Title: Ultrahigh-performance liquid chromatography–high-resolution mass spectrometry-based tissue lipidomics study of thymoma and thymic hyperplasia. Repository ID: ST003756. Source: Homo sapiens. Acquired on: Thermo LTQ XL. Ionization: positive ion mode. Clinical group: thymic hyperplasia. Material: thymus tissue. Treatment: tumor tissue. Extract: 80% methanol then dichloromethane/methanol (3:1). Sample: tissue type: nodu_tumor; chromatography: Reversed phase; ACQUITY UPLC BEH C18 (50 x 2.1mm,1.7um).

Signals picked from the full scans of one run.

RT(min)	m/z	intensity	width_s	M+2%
3.22	600.480	3.3e4	9	-
3.24	102.126	6.1e3	11	-
3.26	570.441	5.1e3	14	-
3.27	200.030	5.8e3	10	-
3.29	110.060	2.2e4	239	-
3.29	429.415	5.5e3	32	-
3.33	384.366	7.6e3	9	-
3.36	613.162	8.5e3	15	45
3.38	612.162	2.1e4	13	25
3.40	338.331	5.6e3	9	-
3.40	127.086	4.7e3	90	-
3.41	384.371	4.6e3	46	-
3.43	198.157	9.3e3	11	-
3.43	556.529	7.8e3	11	-
3.46	384.336	9.4e3	22	-
3.50	198.160	9.4e3	4	-
3.52	161.071	6.2e3	21	-
3.55	153.102	4.4e3	6	-
3.57	368.388	5.3e3	28	-
3.59	384.362	9.2e3	13	-
3.59	429.392	4.4e3	44	-
3.64	141.114	4.4e3	8	-
3.66	184.170	2.3e4	303	-
3.66	200.028	5.7e3	6	-
3.66	385.341	4.7e3	17	-
3.67	429.395	6.0e3	12	-
3.67	384.373	4.6e3	20	-
3.69	151.061	3.0e4	147	-
3.69	698.498	2.6e4	9	-
3.69	125.071	1.0e4	42	-
3.69	237.112	6.4e3	26	-
3.69	305.303	6.3e3	36	-
3.72	125.107	3.1e4	245	-
3.78	115.123	6.1e3	8	-
3.79	384.322	5.2e3	14	-
3.81	100.112	9.8e3	34	-
3.86	198.158	9.4e3	22	-
3.86	131.117	4.8e3	11	-
3.88	469.364	1.8e4	6	-
3.88	556.528	1.6e4	8	-
3.88	447.382	6.0e3	7	-
3.90	200.029	7.6e3	15	-
3.93	338.334	5.9e3	27	-
3.95	455.419	5.3e3	42	-
3.95	451.377	4.8e3	8	-
3.97	453.333	1.5e4	8	-
3.97	239.148	4.8e3	14	-
3.98	476.409	4.6e4	8	-
4.00	198.157	8.7e3	6	-
4.00	146.117	4.8e3	83	-
4.02	385.339	5.6e3	18	-
4.03	384.333	1.3e4	7	-
4.03	429.420	5.9e3	35	-
4.03	384.322	5.8e3	13	-
4.05	445.367	2.4e4	14	-
4.05	429.392	6.2e3	11	-
4.15	366.372	4.6e3	13	-
4.17	800.578	8.0e3	13	-
4.17	630.752	4.9e3	8	-
4.17	368.352	4.8e3	9	-
4.19	382.404	1.8e4	6	15
4.19	338.335	5.2e3	15	-
4.20	436.341	1.8e4	152	-
4.20	146.081	7.6e3	18	-
4.20	200.029	7.0e3	38	-
4.20	119.089	5.7e3	16	-
4.22	384.336	1.8e4	48	-
4.22	338.331	9.1e3	22	-
4.24	429.415	8.6e3	36	-
4.24	385.359	6.7e3	40	-
4.26	457.435	1.7e4	91	-
4.26	452.384	1.6e4	109	-
4.26	787.856	4.4e3	6	-
4.27	462.146	4.3e4	9	12
4.27	431.411	1.2e4	71	-
4.27	538.518	1.1e4	8	-
4.27	161.071	6.2e3	4	-
4.27	429.392	5.8e3	24	-
4.27	428.384	5.5e3	61	-
4.31	385.342	6.5e3	17	-
4.32	384.366	7.2e3	49	-
4.32	168.123	6.7e3	24	-
4.34	388.393	6.1e3	50	-
4.36	358.368	3.7e4	167	-
4.36	113.107	1.4e4	41	-
4.36	485.466	7.6e3	78	-
4.37	415.389	1.0e4	151	-
4.37	384.371	6.2e3	19	-
4.39	443.419	7.9e3	98	-
4.39	471.450	6.4e3	18	-
4.39	429.507	5.2e3	17	-
4.41	670.466	9.4e3	8	-
4.41	166.086	8.2e3	32	-
4.41	172.152	5.3e3	10	-
4.42	103.131	4.3e4	182	-
4.44	384.363	1.3e4	15	-
4.44	384.330	1.2e4	10	-
4.51	198.163	9.7e3	27	-
4.51	1019.771	5.6e3	5	-
4.53	904.719	8.0e3	8	-
4.53	402.348	5.9e3	9	-
4.53	698.497	5.0e3	16	-
4.54	198.160	1.0e4	54	-
4.54	516.410	5.2e3	10	-
4.54	516.439	5.0e3	7	-
4.54	384.385	4.5e3	15	-
4.56	102.129	1.4e4	5	-
4.59	200.032	7.0e3	17	-
4.61	338.334	6.1e3	17	-
4.61	429.498	4.5e3	10	-
4.63	384.372	7.3e3	45	-
4.66	225.149	1.4e4	212	-
4.66	429.487	4.5e3	7	-
4.68	200.029	6.6e3	5	-
4.68	428.364	4.7e3	10	-
4.69	447.382	5.3e3	10	-
4.69	457.399	5.0e3	115	-
4.71	452.517	7.3e3	10	-
4.71	116.107	5.1e3	19	-
4.76	231.117	5.6e3	13	-
4.78	180.102	6.8e3	58	-
4.78	429.420	6.6e3	16	-
4.80	396.419	1.3e4	9	-
4.80	144.065	5.7e3	48	-
4.85	584.560	8.2e3	8	-
4.86	198.161	1.0e4	12	-
4.88	754.536	1.4e4	9	-
4.88	704.521	9.3e3	12	-
4.88	368.425	8.9e3	74	-
4.88	237.112	6.1e3	25	-
4.88	875.576	5.0e3	14	-
4.88	429.479	4.9e3	9	-
4.90	139.050	5.1e3	69	-
4.90	429.393	4.7e3	14	-
4.91	830.568	2.1e4	12	-
4.98	966.322	4.5e3	10	-
5.00	429.239	4.4e3	68	-
5.01	726.527	8.5e3	5	-
5.03	698.498	2.9e4	8	-
5.07	1153.718	2.4e4	4	26
5.07	790.558	1.2e4	19	-
5.07	744.559	4.5e3	7	-
5.07	176.107	4.5e3	27	-
5.07	936.296	4.4e3	11	-
5.08	804.551	7.6e3	4	-
5.08	429.392	6.0e3	6	-
5.10	384.360	1.9e4	14	-
5.10	384.333	1.8e4	10	-
5.10	774.562	1.2e4	8	-
5.10	432.237	5.6e3	18	-
5.10	705.525	5.5e3	11	-
5.11	200.034	9.3e3	7	-
5.11	727.573	8.0e3	11	-
5.11	856.582	6.0e3	21	-
5.11	213.005	5.5e3	38	-
5.11	677.693	5.4e3	12	-
5.13	412.378	2.5e4	26	-
5.13	193.974	8.8e3	17	-
5.13	755.539	7.4e3	7	-
5.13	800.116	6.0e3	31	-
5.13	384.378	5.8e3	14	-
5.13	435.326	5.2e3	12	-
5.13	200.037	4.8e3	6	-
5.13	384.313	4.5e3	35	-
5.13	540.497	4.5e3	15	-
5.15	384.337	2.1e4	24	-
5.15	370.257	1.5e4	7	-
5.15	105.042	1.4e4	7	-
5.15	336.326	1.2e4	18	36
5.15	385.361	5.3e3	22	-
5.15	365.070	4.5e3	11	-
5.15	287.074	4.4e3	20	-
5.15	380.316	4.4e3	34	-
5.16	116.143	4.8e4	293	-
5.16	355.368	2.0e4	9	-
5.16	360.324	1.5e4	9	-
5.16	198.162	1.5e4	14	-
5.16	356.316	1.2e4	51	-
5.16	721.681	1.0e4	7	-
5.16	677.580	9.0e3	12	-
5.16	324.217	7.5e3	15	-
5.16	429.468	7.2e3	11	-
5.16	678.561	6.4e3	10	-
5.16	857.588	6.0e3	3	-
5.16	966.297	5.3e3	11	-
5.16	430.416	5.2e3	9	-
5.16	172.076	5.1e3	18	-
5.16	366.372	5.0e3	10	-
5.16	231.971	4.7e3	8	-
5.16	618.432	4.4e3	11	-
5.18	434.323	2.5e4	11	-
5.18	754.536	1.3e4	13	-
5.18	433.367	1.2e4	7	-
5.18	200.031	1.0e4	31	-
5.18	831.570	9.7e3	13	-
5.18	788.520	9.5e3	9	-
5.18	651.565	8.4e3	15	-
5.18	719.628	8.3e3	14	-
5.18	790.670	6.3e3	12	-
5.18	273.494	6.3e3	33	-
5.18	404.313	5.6e3	21	-
5.18	383.335	4.9e3	28	-
5.18	429.381	4.9e3	9	-
5.18	339.332	4.8e3	10	-
5.19	431.351	3.7e4	9	-
5.19	384.356	3.1e4	17	-
5.19	384.370	1.2e4	12	-
5.19	146.165	8.5e3	12	-
5.19	384.323	8.1e3	14	-
5.19	273.254	7.0e3	33	-
5.19	476.408	5.6e3	9	-
5.19	791.561	5.2e3	16	-
5.19	376.298	5.2e3	6	-
5.19	406.338	5.2e3	11	-
5.19	117.102	4.7e3	31	-
5.21	438.346	2.3e4	9	-
5.21	677.558	1.7e4	9	-
5.21	239.147	7.1e3	40	-
5.21	413.381	6.2e3	12	-
5.21	662.499	6.1e3	34	-
5.21	454.319	5.6e3	10	-
5.23	198.160	1.4e4	8	-
5.23	453.387	5.0e3	26	-
5.23	339.336	5.0e3	17	-
5.23	789.524	4.8e3	11	-
5.24	161.107	6.6e3	38	-
5.24	923.645	5.0e3	12	-
5.26	832.583	1.8e4	9	-
5.26	584.560	8.8e3	9	-
5.26	767.697	6.7e3	12	-
5.26	209.154	6.1e3	18	-
5.26	238.095	4.7e3	22	-
5.26	806.533	4.7e3	10	-
5.26	442.399	4.7e3	35	-
5.27	138.091	7.2e3	6	-
5.27	359.371	7.1e3	42	-
5.27	738.505	5.4e3	7	-
5.31	384.372	8.2e3	12	-
5.31	756.577	6.2e3	8	-
5.31	385.359	5.8e3	8	-
5.31	766.556	5.7e3	27	-
5.32	384.337	1.9e4	24	-
5.32	547.490	8.1e3	41	-
5.32	268.076	5.2e3	38	-
5.32	424.300	4.5e3	79	-
5.34	750.561	2.5e4	41	-
5.34	370.355	1.8e4	26	-
5.34	221.060	1.1e4	74	-
5.34	455.419	6.0e3	47	-
5.34	429.392	5.4e3	9	-
5.34	756.520	4.6e3	10	-
5.36	338.335	7.0e3	27	-
5.37	429.380	5.8e3	21	-
5.39	198.157	1.2e4	20	-
5.39	757.577	8.5e3	8	-
5.39	849.874	6.0e3	8	-
5.39	681.483	4.7e3	6	-
5.42	721.584	1.6e4	10	-
5.44	100.288	8.0e3	6	-
5.45	198.159	1.3e4	12	-
5.45	200.027	8.3e3	4	-
5.45	124.039	5.9e3	8	-
5.45	902.134	5.2e3	17	-
5.45	139.058	4.7e3	45	-
5.47	784.510	9.5e3	14	-
5.47	251.144	6.5e3	20	-
5.47	734.496	5.6e3	13	-
5.47	856.582	5.2e3	9	-
5.47	703.575	4.6e3	26	-
5.49	546.487	2.4e4	43	-
5.49	783.553	8.2e3	9	-
5.49	804.549	7.5e3	14	-
5.49	756.579	6.1e3	14	-
5.49	429.392	4.5e3	19	-
5.49	116.107	4.4e3	56	-
5.50	718.537	6.3e3	14	-
5.52	782.543	9.3e3	8	-
5.52	386.377	7.5e3	25	-
5.52	744.561	7.5e3	26	-
5.52	696.472	7.1e3	6	-
5.52	966.263	4.6e3	10	-
5.54	714.506	9.0e3	9	-
5.54	715.573	8.9e3	10	-
5.54	338.326	8.1e3	11	-
5.54	810.525	7.2e3	10	-
5.54	782.622	6.4e3	10	-
5.54	785.513	6.3e3	9	-
5.54	429.453	5.9e3	10	-
5.54	385.338	4.6e3	28	-
5.55	764.521	2.9e4	9	12
5.55	384.365	1.0e4	24	-
5.55	102.129	8.7e3	19	-
5.55	427.389	7.2e3	70	-
5.55	428.384	6.7e3	25	-
5.57	832.584	4.0e4	10	18
5.57	852.558	2.9e4	9	14
5.57	429.419	6.2e3	30	-
5.58	768.552	1.5e4	9	-
5.58	205.086	6.9e3	26	-
5.60	410.435	1.2e4	9	-
5.60	904.590	6.8e3	6	-
5.60	764.556	5.9e3	12	-
5.60	158.081	4.5e3	43	-
5.60	789.548	4.5e3	16	-
5.62	858.106	5.3e3	13	-
5.63	878.574	5.3e4	9	12
5.63	195.123	7.2e3	29	-
5.63	788.542	5.5e3	22	-
5.67	719.568	3.1e4	10	10
5.68	384.330	7.6e3	17	-
5.72	142.026	8.0e3	17	-
5.77	485.466	7.4e3	57	-
5.77	586.436	7.2e3	6	-
5.77	745.563	7.0e3	6	-
5.77	429.422	4.5e3	7	-
5.78	452.361	2.0e4	8	-
5.78	468.335	5.0e3	11	-
5.78	201.008	4.6e3	27	-
5.80	489.428	5.8e3	10	-
5.82	740.521	2.2e4	10	-
5.82	786.527	1.0e4	16	-
5.82	250.957	5.5e3	34	-
5.82	236.113	4.8e3	29	-
5.82	485.359	4.5e3	20	-
5.83	565.385	2.5e4	9	-
5.83	790.572	1.0e4	17	-
5.85	744.553	5.2e4	11	8
5.87	549.411	3.2e4	9	6
5.90	198.157	1.2e4	13	-
5.90	807.536	5.1e3	5	-
5.90	331.340	4.8e3	17	-
5.92	1024.676	1.2e4	8	26
5.92	828.549	8.2e3	9	-
5.92	714.505	6.8e3	10	-
5.92	807.600	5.6e3	10	-
5.92	492.548	4.9e3	22	-
5.93	384.356	1.8e4	7	-
5.93	764.557	1.2e4	11	-
5.93	429.415	9.3e3	23	-
5.93	554.477	6.5e3	10	-
5.93	429.392	5.2e3	21	-
5.93	384.370	5.2e3	17	-
5.95	384.337	1.6e4	37	-
5.95	770.568	1.6e4	11	-
5.97	384.328	5.5e3	11	-
6.00	338.325	5.1e3	12	-
6.00	158.118	5.0e3	13	-
6.02	858.598	8.8e3	11	-
6.02	384.374	5.4e3	22	-
6.02	172.064	4.8e3	15	-
6.03	793.592	6.0e3	8	-
6.03	904.591	4.8e3	24	-
6.05	443.395	2.9e4	161	-
6.05	265.144	4.7e3	67	-
6.07	510.487	3.9e4	8	-
6.07	384.365	9.4e3	5	-
6.07	744.567	5.0e3	12	-
6.12	703.496	8.9e3	6	-
6.12	338.333	8.3e3	25	-
6.12	532.468	4.6e3	11	-
6.13	703.624	2.3e4	13	-
6.13	703.504	1.4e4	10	-
6.13	800.100	6.7e3	22	-
6.13	788.528	6.6e3	13	-
6.13	703.406	4.9e3	7	-
6.15	767.686	2.4e4	35	-
6.15	371.264	2.3e4	11	-
6.15	773.536	1.8e4	11	-
6.15	572.441	1.5e4	32	-
6.15	707.556	1.1e4	10	-
6.15	703.374	4.7e3	5	-
6.15	715.549	4.5e3	9	-
6.16	766.573	4.7e4	13	8
6.16	740.557	3.4e4	9	-
6.16	722.547	1.6e4	9	-
6.16	741.529	1.5e4	10	-
6.16	175.896	1.4e4	13	-
6.16	704.533	8.6e3	9	-
6.16	771.548	7.6e3	12	-
6.16	176.147	5.8e3	12	-
6.16	714.556	5.3e3	10	-
6.16	685.565	5.2e3	17	-
6.16	180.081	5.1e3	13	-
6.16	728.518	5.1e3	13	-
6.16	841.522	4.9e3	12	-
6.16	832.599	4.8e3	11	-
6.16	704.392	4.7e3	7	-
6.16	1074.341	4.7e3	4	-
6.18	704.549	2.3e4	12	-
6.18	704.605	2.2e4	13	-
6.18	787.527	2.0e4	10	-
6.18	716.054	8.2e3	5	-
6.18	704.512	5.1e3	12	-
6.20	703.681	7.9e3	11	-
6.20	391.777	4.9e3	14	-
6.21	703.555	4.6e4	10	-
6.21	703.659	1.2e4	11	-
6.21	703.643	1.2e4	13	-
6.21	703.488	1.0e4	7	-
6.23	884.603	7.2e3	9	-
